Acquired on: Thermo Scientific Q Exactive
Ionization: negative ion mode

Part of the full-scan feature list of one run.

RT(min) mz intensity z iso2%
4.40 357.192 4.3e4 - -
4.40 260.122 3.7e4 - -
4.40 109.030 3.6e4 - -
4.40 321.192 3.2e4 - -
4.41 190.036 1.4e5 - -
4.41 265.075 1.4e5 - -
4.41 273.134 9.9e4 - -
4.41 187.003 9.4e4 - -
4.41 184.098 8.4e4 - -
4.41 148.040 7.6e4 - -
4.41 103.025 6.7e4 - -
4.41 83.001 6.4e4 - -
4.41 155.083 5.1e4 - -
4.41 426.198 4.9e4 - -
4.41 168.030 4.5e4 - -
4.41 86.025 4.5e4 - -
4.41 391.197 4.1e4 - -
4.41 193.025 4.1e4 - -
4.41 139.051 3.8e4 - -
4.41 433.244 3.7e4 - -
4.41 101.981 3.6e4 - -
4.41 327.181 3.4e4 - -
4.41 221.155 3.2e4 - -
4.41 162.020 3.2e4 - -
4.41 173.009 3.1e4 - -
4.41 123.009 3.0e4 - -
4.42 155.071 3.3e5 - -
4.42 135.971 2.3e5 - -
4.42 143.991 2.2e5 - -
4.42 164.042 1.3e5 - -
4.42 102.020 1.1e5 - -
4.42 95.025 1.1e5 - -
4.42 137.036 7.8e4 - -
4.42 120.980 7.5e4 - -
4.42 198.954 6.5e4 - -
4.42 137.991 6.3e4 - -
4.42 164.984 6.2e4 - -
4.42 139.076 6.1e4 - -
4.42 146.025 6.1e4 - -
4.42 182.920 5.8e4 - -
4.42 87.020 5.7e4 - -
4.42 321.155 5.2e4 - -
4.42 191.092 5.0e4 - -
4.42 178.089 4.7e4 - -
4.42 153.056 4.6e4 - -
4.42 153.092 4.5e4 - -
4.42 177.040 3.9e4 - -
4.42 139.040 3.7e4 - -
4.42 351.166 3.5e4 - -
4.42 352.213 3.4e4 - -
4.42 199.009 3.3e4 - -
4.42 146.054 3.2e4 - -
4.42 259.155 3.1e4 - -
4.42 126.012 2.1e5 - -
4.42 121.972 1.9e5 - -
4.42 95.050 5.9e4 - -
4.42 81.953 5.9e4 - -
4.42 149.061 5.0e4 - -
4.42 195.103 3.9e4 - -
4.42 212.060 3.7e4 - -
4.42 141.030 3.5e4 - -
4.42 142.998 3.2e4 - -
4.42 154.051 3.1e4 - -
4.43 114.056 3.4e5 - -
4.43 125.007 3.0e5 - -
4.43 113.061 2.8e5 - -
4.43 141.071 2.1e5 - -
4.43 215.051 1.1e5 - -
4.43 317.160 1.1e5 - -
4.43 305.161 9.1e4 - -
4.43 241.108 8.2e4 - -
4.43 333.156 7.7e4 - -
4.43 105.955 7.7e4 - -
4.43 161.885 6.9e4 - -
4.43 379.197 5.3e4 - -
4.43 235.119 4.0e4 - -
4.43 191.108 3.9e4 - -
4.43 196.011 3.8e4 - -
4.43 83.050 3.4e4 - -
4.43 176.984 3.2e4 - -
4.44 198.075 3.2e5 - -
4.44 138.988 2.9e5 - -
4.44 259.119 2.6e5 - -
4.44 97.066 2.2e5 - -
4.44 114.936 2.1e5 - -
4.44 185.082 2.1e5 - -
4.44 215.092 2.0e5 - -
4.44 151.040 1.9e5 - -
4.44 277.129 1.7e5 - -
4.44 231.087 1.4e5 - -
4.44 161.082 1.2e5 - -
4.44 217.108 1.1e5 - -
4.44 289.129 7.9e4 - -
4.44 82.041 7.8e4 - -
4.44 275.150 7.8e4 - -
4.44 147.066 7.7e4 - -
4.44 136.017 7.2e4 - -
4.44 150.921 6.6e4 - -
4.44 299.150 6.6e4 - -
4.44 201.049 6.6e4 - -
4.44 331.176 6.4e4 - -
4.44 315.145 5.9e4 - -
4.44 421.244 5.6e4 - -
4.44 361.187 5.5e4 - -
4.44 151.051 5.4e4 - -
4.44 133.992 5.2e4 - -
4.44 261.134 4.9e4 - -
4.44 373.187 4.8e4 - -
4.44 257.103 4.6e4 - -
4.44 271.119 4.5e4 - -
4.44 319.140 4.4e4 - -
4.44 183.037 4.3e4 - -
4.44 185.093 4.2e4 - -
4.44 254.107 4.1e4 - -
4.44 203.056 4.1e4 - -
4.44 236.096 4.1e4 - -
4.44 120.987 4.0e4 - -
4.44 359.171 3.9e4 - -
4.44 329.161 3.9e4 - -
4.44 460.330 3.9e4 - -
4.44 315.181 3.8e4 - -
4.44 230.103 3.8e4 - -
4.44 303.181 3.8e4 - -
4.44 403.234 3.7e4 - -
4.44 246.003 3.7e4 - -
4.44 170.082 3.6e4 - -
4.44 419.229 3.5e4 - -
4.44 273.000 3.2e4 - -
4.44 110.976 3.1e4 - -
4.44 283.155 3.1e4 - -
4.44 345.155 3.0e4 - -
4.45 159.887 1.6e5 - -
4.45 118.076 1.3e5 - -
4.45 387.202 4.1e4 - -
4.45 319.176 3.5e4 - -
4.45 156.075 3.3e4 - -
4.45 158.072 3.2e4 - -
4.45 156.067 3.2e4 - -
4.46 127.040 1.5e5 - -
4.46 111.045 8.5e4 - -
4.46 98.949 5.2e4 - -
4.46 152.919 3.9e4 - -
4.46 263.068 3.6e4 - -
4.46 140.987 3.2e4 - -
4.47 291.145 9.0e4 - -
4.47 335.171 7.0e4 - -
4.47 110.025 5.9e4 - -
4.47 303.145 5.3e4 - -
4.47 196.025 4.0e4 - -
4.47 219.124 3.3e4 - -
4.47 424.183 3.2e4 - -
4.47 231.124 3.1e4 - -
4.48 123.057 1.3e5 - -
4.48 281.098 5.7e4 - -
4.48 85.004 5.2e4 - -
4.48 121.072 4.2e4 - -
4.48 118.969 3.1e4 - -
4.48 393.213 3.0e4 - -
4.49 141.070 2.9e5 - -
4.49 148.906 1.9e5 - -
4.49 161.884 4.3e4 - -
4.49 153.031 4.2e4 - -
4.49 204.970 3.9e4 - -
4.49 227.129 3.3e4 - -
4.53 148.906 1.7e5 - -
4.53 179.919 5.6e4 - -
4.54 116.112 1.9e5 - -
4.54 121.073 3.4e4 - -
4.57 141.071 2.7e5 - -
4.57 124.052 1.5e5 - -
4.57 74.024 5.5e4 - -
4.57 311.975 4.6e4 - -
4.58 105.961 5.5e4 - -
4.59 127.001 2.1e5 - -
4.60 203.930 4.0e4 - -
4.61 140.963 3.1e5 - -
4.61 269.964 3.4e4 - -
4.61 310.997 3.2e4 - -
4.62 514.673 3.7e4 - -
4.63 254.982 1.5e5 - -
4.63 288.014 6.8e4 - -
4.63 123.989 5.0e4 - -
4.64 148.906 1.5e5 - -
4.64 238.095 5.6e4 - -
4.65 182.922 1.6e5 - -
4.65 525.665 4.6e4 - -
4.66 302.155 7.3e4 - -
4.66 353.007 3.2e4 - -
4.66 118.005 3.1e4 - -
4.67 118.970 3.3e4 - -
4.68 141.071 2.8e5 - -
4.69 310.091 1.9e5 - -
4.69 182.921 1.7e5 - -
4.69 168.013 4.3e4 - -
4.72 121.073 3.5e4 - -
4.73 222.135 3.3e5 1 -
4.74 83.050 3.1e4 - -
4.75 114.936 1.8e5 - -
4.75 513.665 4.3e4 - -
4.75 319.094 3.3e4 - -
4.75 275.108 3.2e4 - -
4.75 155.108 3.1e4 - -
4.76 105.046 3.6e4 - -
4.76 501.665 3.2e4 - -
4.77 182.921 1.8e5 - -
4.79 114.936 1.8e5 - -
4.79 274.068 5.5e4 - -
4.79 204.970 3.2e4 - -
4.82 141.070 3.0e5 - -
4.82 103.025 4.3e4 - -
4.83 146.046 6.8e4 - -
4.83 91.031 3.6e4 - -
4.83 204.970 3.4e4 - -
4.84 182.921 1.8e5 - -
4.89 140.964 2.8e5 - -
4.89 246.056 7.1e4 - -
4.89 247.948 5.5e4 - -
4.90 204.970 4.4e4 - -
4.90 83.050 3.1e4 - -
4.90 91.031 3.1e4 - -
4.94 184.996 6.5e4 - -
4.95 185.157 7.5e4 - -
4.95 113.989 3.2e4 - -
4.96 261.067 7.3e4 - -
4.97 184.919 8.6e4 - -
4.99 184.995 7.5e4 - -
4.99 204.970 4.9e4 - -
5.04 243.082 5.4e4 - -
5.06 148.906 1.3e5 - -
5.06 213.186 3.2e4 - -
5.06 145.030 3.0e4 - -
5.09 114.936 2.1e5 - -
5.10 171.958 2.7e5 - -
5.10 157.872 2.0e5 - -
5.10 148.906 1.5e5 - -
5.10 213.150 8.3e4 - -
5.10 213.015 6.4e4 - -
5.10 417.322 3.2e4 - -
5.11 173.956 1.3e5 - -
5.11 337.044 5.1e4 - -
5.12 160.935 2.0e5 - -
5.12 157.871 1.1e5 - -
5.12 185.157 9.5e4 - -
5.12 100.031 9.2e4 - -
5.12 248.197 6.0e4 - -
5.12 299.069 3.8e4 - -
5.13 154.062 2.5e5 - -
5.13 187.072 1.1e5 - -
5.13 564.233 4.4e4 - -
5.13 207.058 3.8e4 - -
5.13 158.910 3.6e4 - -
5.13 92.063 3.6e4 - -
5.13 235.119 3.2e4 - -
5.14 371.160 3.5e5 - -
5.14 378.142 2.8e5 - -
5.14 231.082 3.3e4 - -
5.14 199.009 3.3e4 - -
5.15 247.068 2.5e5 - -
5.15 89.043 2.0e5 - -
5.15 373.125 1.9e5 - -
5.15 105.019 1.8e5 - -
5.15 131.045 8.6e4 - -
5.15 159.939 8.1e4 - -
5.15 377.130 8.0e4 - -
5.15 377.146 7.2e4 - -
5.15 387.026 4.8e4 - -
5.15 257.139 4.8e4 - -
5.15 288.054 4.3e4 - -
5.15 257.103 3.5e4 - -
5.15 193.062 3.5e4 - -
5.15 116.032 3.3e4 - -
5.16 103.004 3.3e5 - -
5.16 211.073 3.0e5 - -
5.16 179.056 2.3e5 - -
5.16 242.176 1.8e5 1 -
5.16 143.023 1.5e5 - -
5.16 195.077 8.8e4 - -
5.16 166.062 5.6e4 - -
5.16 331.097 5.0e4 - -
5.16 177.040 3.2e4 - -
5.17 565.229 1.9e5 - -
5.17 289.050 1.6e5 - -
5.17 381.150 8.6e4 - -
5.17 239.077 7.5e4 - -
5.17 372.129 4.7e4 - -
5.17 87.027 4.2e4 - -
5.17 148.052 4.1e4 - -
5.17 285.001 3.7e4 - -
5.17 122.045 3.6e4 - -
5.17 73.020 3.5e4 - -
5.17 120.057 3.5e4 - -
5.17 351.166 3.2e4 - -
5.17 378.909 3.1e4 - -
5.18 136.862 1.8e5 - -
5.18 113.025 1.4e5 - -
5.18 75.000 9.0e4 - -
5.18 475.133 5.5e4 - -
5.18 91.031 5.3e4 - -
5.18 160.842 4.1e4 - -
5.18 132.013 3.8e4 - -
5.18 76.039 3.2e4 - -
5.19 247.102 6.4e4 - -
5.19 192.958 5.9e4 - -
5.19 222.046 5.7e4 - -
5.19 162.839 4.3e4 - -
5.19 134.895 3.7e4 - -
5.19 144.012 3.6e4 - -
5.19 130.040 3.6e4 - -
5.19 205.051 3.1e4 - -
5.20 131.035 1.9e5 - -
5.20 242.052 1.6e5 - -
5.20 138.860 1.5e5 - -
5.20 130.051 8.0e4 - -
5.20 161.045 7.6e4 - -
5.20 223.798 7.5e4 - -
5.20 210.076 7.2e4 - -
5.20 115.004 5.1e4 - -
5.20 125.855 5.0e4 - -
5.20 214.833 4.7e4 - -
5.20 219.037 4.7e4 - -
5.20 212.835 4.5e4 - -
5.20 195.811 4.2e4 - -
5.20 217.030 4.2e4 - -
5.20 108.030 4.1e4 - -
5.20 173.118 3.8e4 - -
5.20 218.103 3.5e4 - -
5.20 84.009 3.2e4 - -
5.20 199.805 3.1e4 - -
5.21 90.019 3.3e5 - -
5.21 118.970 1.9e5 - -
5.21 250.076 1.2e5 - -
5.21 244.094 1.2e5 - -
5.21 183.060 1.1e5 - -
5.21 221.800 7.4e4 - -
5.21 246.101 6.6e4 - -
5.21 197.808 6.1e4 - -
5.21 146.054 3.6e4 - -
5.21 134.036 3.2e4 - -
5.21 119.947 3.1e4 - -
5.21 127.015 3.1e4 - -
5.22 220.049 1.9e5 - -
5.22 96.970 1.6e5 - -
5.22 327.100 1.6e5 - -
5.22 116.935 1.4e5 - -
5.22 215.033 1.1e5 - -
5.22 217.108 7.8e4 - -
5.22 156.027 6.7e4 - -
5.22 118.023 5.9e4 - -
5.22 100.004 4.9e4 - -
5.22 225.027 4.6e4 - -
5.22 145.014 4.0e4 - -
5.22 349.082 3.9e4 - -
5.22 249.069 3.8e4 - -
5.22 183.069 3.7e4 - -
5.22 416.142 3.4e4 - -
5.22 365.181 3.2e4 - -
5.23 114.936 3.1e5 - -
5.23 147.030 1.3e5 - -
5.23 267.079 8.8e4 - -
5.23 184.997 7.8e4 - -
5.23 83.001 6.2e4 - -
5.23 267.999 5.3e4 - -
5.23 212.068 5.1e4 - -
5.23 247.948 5.0e4 - -
5.23 125.855 4.7e4 - -
5.23 409.103 4.7e4 - -
5.23 144.992 3.9e4 - -
5.23 352.046 3.9e4 - -
5.23 100.023 3.7e4 - -
5.23 392.141 3.6e4 - -
5.23 98.967 3.5e4 - -
5.23 120.988 3.5e4 - -
5.23 172.098 3.3e4 - -
5.24 128.035 3.3e5 - -
5.24 84.028 1.8e5 - -
5.24 123.946 7.1e4 - -
5.24 83.049 7.0e4 - -
5.24 125.945 5.3e4 - -
5.24 77.015 4.7e4 - -
5.24 315.181 3.3e4 - -
5.25 88.004 1.2e5 - -
5.25 145.087 5.8e4 - -
5.25 130.135 3.5e4 - -
5.26 125.043 3.1e4 - -
5.27 202.029 6.9e4 - -
5.27 185.045 3.6e4 - -
5.28 182.922 1.4e5 - -
5.28 175.061 1.1e5 - -
5.28 83.001 7.0e4 - -
5.28 314.946 5.2e4 - -
5.28 160.061 3.9e4 - -
5.29 203.023 1.4e5 - -
5.29 197.082 3.7e4 - -
5.29 84.022 3.6e4 - -
5.29 203.056 3.2e4 - -
5.30 381.009 4.0e4 - -
5.31 140.964 3.3e5 - -
5.31 217.108 7.0e4 - -
5.31 159.103 5.3e4 - -
5.31 163.908 4.7e4 - -
